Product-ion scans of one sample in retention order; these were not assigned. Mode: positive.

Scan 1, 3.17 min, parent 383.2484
over 20%: [323.2253; 341.2361; 383.2513]
up to 5%: [359.2458]

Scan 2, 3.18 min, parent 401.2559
over 20%: [289.0674; 323.2232; 341.2325; 383.2454; 383.3274; 401.2527]
5 to 20%: [98.9755; 149.0269; 301.1441; 341.2598]
up to 5%: [59.0633; 141.0508; 384.3522]

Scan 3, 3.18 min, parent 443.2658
over 20%: [309.2091; 323.2252; 341.2363; 383.2461; 443.2686]
5 to 20%: [327.2215; 401.2573]
up to 5%: [359.2475]

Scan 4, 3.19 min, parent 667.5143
over 20%: [323.2257; 607.4946; 667.5167]
5 to 20%: [309.2112; 327.2196; 341.2376]
up to 5%: [359.2491; 383.2460; 401.2581; 625.4981; 625.5230]

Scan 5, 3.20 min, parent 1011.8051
over 20%: [667.5175; 1011.8090]
5 to 20%: [685.5270; 727.5389]
up to 5%: [309.2103; 635.4919; 653.4987; 951.7888]

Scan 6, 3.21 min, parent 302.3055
over 20%: [71.0874; 267.1946; 285.2883]
5 to 20%: [67.0532; 81.0688; 103.0814; 109.0953; 249.1469]

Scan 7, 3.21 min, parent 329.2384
over 20%: [98.9851; 176.9907; 269.1387; 273.2700; 312.3192]
5 to 20%: [59.0657; 59.0749; 102.1314; 174.9911]

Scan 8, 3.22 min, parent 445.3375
over 20%: [311.2088; 325.2260; 385.2470; 385.2650; 403.2989; 445.3329]
5 to 20%: [100.1112; 271.1023; 323.2211; 343.2370; 367.2689]
up to 5%: [73.0278; 85.1029; 309.2016]

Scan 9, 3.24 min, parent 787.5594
over 20%: [443.2668; 667.5157; 727.5360; 787.5566]
5 to 20%: [309.2089; 327.2194; 383.2459; 635.4869]
up to 5%: [401.2595; 461.2785; 653.5057]

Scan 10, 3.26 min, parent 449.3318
over 20%: [59.0624; 367.2855; 372.0983; 389.2477; 389.2616; 407.2628; 431.3477]
5 to 20%: [136.1028; 286.0040; 414.3002; 414.3405]
up to 5%: [104.9937]

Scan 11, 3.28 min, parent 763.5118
over 20%: [653.5004; 763.5073]
5 to 20%: [309.2102; 327.2137; 383.2360; 401.2586; 419.2228; 616.1641; 635.4736; 667.4979; 667.5134; 727.5323; 727.5535]
up to 5%: [383.2570; 419.3506; 443.2725; 475.2946; 479.2065; 479.2636; 635.5046; 653.4660; 725.2460]

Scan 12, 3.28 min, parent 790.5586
over 20%: [772.5403; 790.5532]
5 to 20%: [184.0718]
up to 5%: [327.2193; 446.2401; 496.3464; 730.4395; 754.5049]

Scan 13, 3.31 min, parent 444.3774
over 20%: [59.0629; 324.2321; 342.2415; 444.3793]
5 to 20%: [309.2122; 310.2119; 323.2260; 328.2318; 341.2348; 384.2515; 402.2575]
up to 5%: [100.1161; 327.2113; 328.2152; 366.2292; 427.3120]

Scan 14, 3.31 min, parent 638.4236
over 20%: [638.4248]
5 to 20%: [59.0632; 582.2656; 621.3083]
up to 5%: [184.0745; 526.2019; 582.2345]

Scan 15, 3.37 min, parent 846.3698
over 20%: [829.3450; 846.3703]
5 to 20%: [184.0729; 279.1241; 551.2277; 561.2188; 810.5038; 828.5159; 828.5679]
up to 5%: [263.1173; 397.2034; 433.1557]

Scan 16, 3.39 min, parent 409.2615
over 20%: [149.0229; 150.0262; 349.2411; 367.2490; 392.2887]
5 to 20%: [71.0893; 167.0352; 168.0376; 222.1870; 250.1777; 280.1644; 392.3404]
up to 5%: [81.0177; 113.1338; 214.9635; 221.1781; 251.1831; 279.1544; 391.3179]

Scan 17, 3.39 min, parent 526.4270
over 20%: [327.2006; 526.4282]
5 to 20%: [89.0604; 133.0856; 177.1156; 184.0726; 375.2508; 491.3703; 509.3917; 509.4209]
up to 5%: [104.1047; 133.0629; 136.0612; 185.0750; 186.0761; 221.1363; 229.1579; 449.2969; 491.4286; 508.3569; 508.3810; 509.3156]

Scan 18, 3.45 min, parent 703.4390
over 20%: [661.3239; 703.4463]
5 to 20%: [467.2656; 485.2749; 643.3119; 662.2935]
up to 5%: [184.0728; 311.2379; 617.1928]

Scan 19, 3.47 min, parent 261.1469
over 20%: [98.9759; 99.9776; 158.9979; 160.0006]
5 to 20%: [116.9855; 131.0861; 140.0004; 141.0063; 141.0372; 159.0309; 159.0425; 160.0381; 178.0126; 183.0300; 219.0384]
up to 5%: [71.9536; 177.0414]

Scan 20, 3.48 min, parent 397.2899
over 20%: [149.0240; 173.0419; 316.3008; 337.2516; 397.2927]
5 to 20%: [150.0267; 155.0306; 216.9463; 256.9676; 285.1561; 285.1703; 316.3149]
up to 5%: [57.0734; 101.0616; 113.1268; 119.0784; 133.0845; 158.0686; 250.0768; 284.2503; 337.2002; 380.3348]

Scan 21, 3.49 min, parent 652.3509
over 20%: [652.3521]
5 to 20%: [88.1133]
up to 5%: [88.0787; 184.0702; 437.3500]

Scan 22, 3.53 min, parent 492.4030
over 20%: [102.1281; 363.1702; 419.2340; 475.2958; 492.4041]
5 to 20%: [251.0461; 307.1088]

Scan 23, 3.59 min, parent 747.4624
over 20%: [184.0725; 618.3165; 729.5244; 747.4651]
5 to 20%: [185.0780; 413.2663; 414.2815; 506.1901; 562.2560; 674.3772; 730.4440]
up to 5%: [276.0937; 414.2637; 438.1910; 687.1111; 728.5160]

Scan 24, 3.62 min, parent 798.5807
over 20%: [391.2838; 780.5521]
5 to 20%: [149.0223; 167.0351; 184.0736; 279.1576]
up to 5%: [408.3107; 762.5404]

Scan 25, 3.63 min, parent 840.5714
over 20%: [804.5454; 822.5573; 840.5668]
5 to 20%: [184.0729]
up to 5%: [449.3363; 450.3479]

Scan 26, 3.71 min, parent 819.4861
over 20%: [742.4401]
5 to 20%: [219.1748; 306.1092; 429.2394; 524.2740; 763.4946; 783.5671; 801.5822]
up to 5%: [184.0729; 220.0952; 690.3988]

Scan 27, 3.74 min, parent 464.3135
over 20%: [423.3233; 447.2859; 464.3142]
5 to 20%: [74.0985; 181.0268; 441.3335]
up to 5%: [446.3901]

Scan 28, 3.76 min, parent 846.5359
over 20%: [846.5330]
5 to 20%: [184.0728; 828.5446]
up to 5%: [496.3344; 620.3914; 650.3957; 702.4410; 787.4993; 810.4973; 829.3402]

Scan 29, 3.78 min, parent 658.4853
over 20%: [177.0907; 658.4857]
up to 5%: [133.0702; 367.3325; 369.3531; 383.3407; 459.2490; 459.2721; 560.3955; 656.3936]

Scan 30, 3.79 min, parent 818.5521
over 20%: [184.0724; 401.3399; 782.5621; 800.5760]
5 to 20%: [185.0805; 413.2612; 577.2929; 633.3170; 661.4039; 666.2719; 716.4627; 717.4604; 762.4694; 762.5095; 801.6586; 801.7426]
up to 5%: [163.1080; 219.1721; 337.2079; 600.4073; 632.3322; 667.2622]

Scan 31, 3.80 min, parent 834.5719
over 20%: [817.5434; 834.5735]
5 to 20%: [576.2714; 632.3295; 688.3884; 761.4824]
up to 5%: [336.1926; 660.3995; 716.4630; 772.5272]

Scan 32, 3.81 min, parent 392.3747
over 20%: [149.0235; 150.0266]
5 to 20%: [167.0341; 168.0374; 280.1615]
up to 5%: [71.0867; 279.1582]

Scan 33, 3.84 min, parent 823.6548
over 20%: [423.3216; 805.5507; 823.6509]
5 to 20%: [184.0734; 441.3311]
up to 5%: [185.0767]

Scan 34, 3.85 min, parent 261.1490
over 20%: [98.9767; 99.9807; 140.0024; 141.0036; 159.0016; 159.0305; 159.9991; 160.0395]
5 to 20%: [56.9652; 82.9983; 89.0595; 141.0377; 177.0044; 201.0608; 220.0609]
up to 5%: [200.0624; 243.1178; 243.1354]

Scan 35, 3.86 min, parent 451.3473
over 20%: [59.0624; 184.0663; 347.0401; 348.3081]
5 to 20%: [134.0860; 154.9681; 347.3189]

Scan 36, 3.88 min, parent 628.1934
over 20%: [223.0629; 355.0689; 371.1006; 445.1183; 628.1902]
5 to 20%: [207.0303; 267.0028; 281.0526; 285.0121; 297.0826; 341.0188; 429.0808; 593.1777; 611.1658]
up to 5%: [149.0458; 241.0737; 266.9907; 299.0605; 359.0277; 611.3175]

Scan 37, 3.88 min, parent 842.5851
over 20%: [806.5683; 824.5733; 842.5839]
5 to 20%: [184.0733]

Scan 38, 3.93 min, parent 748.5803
over 20%: [413.2662]
5 to 20%: [358.3099; 731.2472]
up to 5%: [184.0718]

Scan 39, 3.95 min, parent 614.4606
over 20%: [177.0919; 614.4591]
5 to 20%: [133.0670; 383.3292; 415.2310; 415.2592; 597.3884]
up to 5%: [177.1146; 337.2064; 367.3431; 369.3444; 506.3574; 518.3144; 596.4522; 597.4453]

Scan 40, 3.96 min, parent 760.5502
over 20%: [184.0739; 742.5357; 760.5486]

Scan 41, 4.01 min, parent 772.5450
over 20%: [184.0731; 754.5355; 772.5458]

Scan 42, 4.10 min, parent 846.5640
over 20%: [828.5518; 846.5591]
5 to 20%: [184.0728]

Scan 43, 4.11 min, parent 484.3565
over 20%: [355.2027; 411.2653]
5 to 20%: [175.0156; 231.0780; 467.3275; 484.3520]

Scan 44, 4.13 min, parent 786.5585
over 20%: [184.0726; 768.5477; 786.5668]
5 to 20%: [379.2180; 396.2910]
up to 5%: [369.3481; 383.3300; 414.2661; 751.5467; 769.5634]

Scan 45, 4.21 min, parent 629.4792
over 20%: [256.9656; 355.0699; 356.0696; 371.1042; 372.1000; 430.0919; 446.1183; 509.2442; 527.2523; 569.2681; 570.3568; 612.4310]
5 to 20%: [119.0837; 266.9991; 282.0501; 332.3047; 356.0913; 370.3491; 445.1156; 454.3560; 569.2126; 594.4352]

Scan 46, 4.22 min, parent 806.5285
over 20%: [788.5275; 806.5359]
5 to 20%: [184.0734]
up to 5%: [415.2724]

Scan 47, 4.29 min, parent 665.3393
over 20%: [119.1019; 133.0601; 173.1590; 235.1447; 237.1630; 279.1200; 307.1133; 411.1762; 441.1708; 545.2421; 607.4553; 612.4519; 665.3302]
5 to 20%: [119.0886; 237.1739; 307.1223; 605.3102; 605.4057]
up to 5%: [59.0517]

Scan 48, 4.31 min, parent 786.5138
over 20%: [768.5477; 786.5179]
5 to 20%: [184.0739]
up to 5%: [59.0633; 261.1500; 367.3377; 369.3587; 379.2181; 383.3330; 396.2324; 401.3456; 726.3970; 733.5159; 751.5433]

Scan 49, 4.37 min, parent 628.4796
over 20%: [177.0903; 569.3568; 628.4762]
5 to 20%: [355.0714; 369.3505; 371.1026; 611.4295]
up to 5%: [104.1075; 119.0925; 133.0632; 146.9806; 223.0675; 281.0530; 341.0103; 355.2093; 367.3417; 383.3301; 415.2345; 423.3771; 429.0707; 439.3358; 593.4528]

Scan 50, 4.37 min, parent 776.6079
over 20%: [758.5583]
5 to 20%: [184.0735]
up to 5%: [185.0765]

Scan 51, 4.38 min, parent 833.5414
over 20%: [757.5521; 775.5651; 833.5467]
5 to 20%: [184.0731; 219.1737; 704.3859; 774.5529; 815.5496]
up to 5%: [185.0768; 486.2190; 542.2842; 686.3756; 756.5425; 760.4471; 783.5630; 801.5831; 816.5136]

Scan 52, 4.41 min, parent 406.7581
over 20%: [317.1776; 335.1907; 397.7538; 406.7581]
5 to 20%: [295.1881; 318.1727]
up to 5%: [317.2240]

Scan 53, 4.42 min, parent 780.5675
over 20%: [780.5645]
5 to 20%: [597.5021; 721.4936]
up to 5%: [184.0737; 383.3242; 413.2627; 573.4829; 579.5004; 579.5277; 756.5538; 762.5392; 762.5789]

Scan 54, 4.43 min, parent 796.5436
over 20%: [737.4692; 796.5421]
5 to 20%: [613.4766; 778.5350]
up to 5%: [184.0726]

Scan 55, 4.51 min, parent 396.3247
over 20%: [59.0630; 396.3243]
5 to 20%: [149.0228; 338.3404; 379.2139]
up to 5%: [261.1460]

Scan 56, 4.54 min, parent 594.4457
over 20%: [594.4452]
5 to 20%: [184.0726; 256.9648; 274.9742; 383.3273; 384.3293; 534.2814; 576.4311; 577.4605]
up to 5%: [104.1027; 257.1590; 371.3689; 376.2998; 389.1646; 474.2415; 534.2567; 552.2689; 552.2938; 577.4315]

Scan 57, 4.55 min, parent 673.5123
over 20%: [184.0725; 336.1338]
5 to 20%: [335.1375; 335.2164; 336.3302; 500.3407; 530.3632; 548.0152; 656.3368]
up to 5%: [336.2681]

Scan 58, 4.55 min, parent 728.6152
over 20%: [149.0235; 391.2826]
5 to 20%: [167.0338; 261.1472; 279.1570]
up to 5%: [113.1326]

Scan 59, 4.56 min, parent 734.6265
over 20%: [397.2920; 415.3041; 734.6223]
5 to 20%: [173.0403; 285.1654; 384.3285; 396.3205; 396.3931; 397.4003; 616.1867]
up to 5%: [59.0635; 397.3293]

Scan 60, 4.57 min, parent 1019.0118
over 20%: [344.3491; 681.6797]
5 to 20%: [1019.0134]
up to 5%: [343.3493]

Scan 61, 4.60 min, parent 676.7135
over 20%: [338.3412; 339.3450]
5 to 20%: [303.3041; 321.3143; 322.3177]
up to 5%: [304.3078]

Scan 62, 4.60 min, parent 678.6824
over 20%: [338.3412; 339.3447; 340.3488; 341.3500; 678.6823]
5 to 20%: [304.3054; 322.3163; 323.3189; 341.0967]
up to 5%: [305.3099; 324.3237; 369.3426; 605.3103; 618.1786]

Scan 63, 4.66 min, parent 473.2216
over 20%: [417.1586; 473.2203]
5 to 20%: [147.0208; 147.1168; 165.0311; 229.0023; 305.0335; 361.0956; 361.1922]
up to 5%: [210.9918]

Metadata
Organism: Rattus norvegicus
Material: plasma
Genotype: low capacity runner
Time: 52 weeks of diet
Treatment: caloric restriction 40%
Feeding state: Fast
Method: reversed phase LC-QTOF
Study: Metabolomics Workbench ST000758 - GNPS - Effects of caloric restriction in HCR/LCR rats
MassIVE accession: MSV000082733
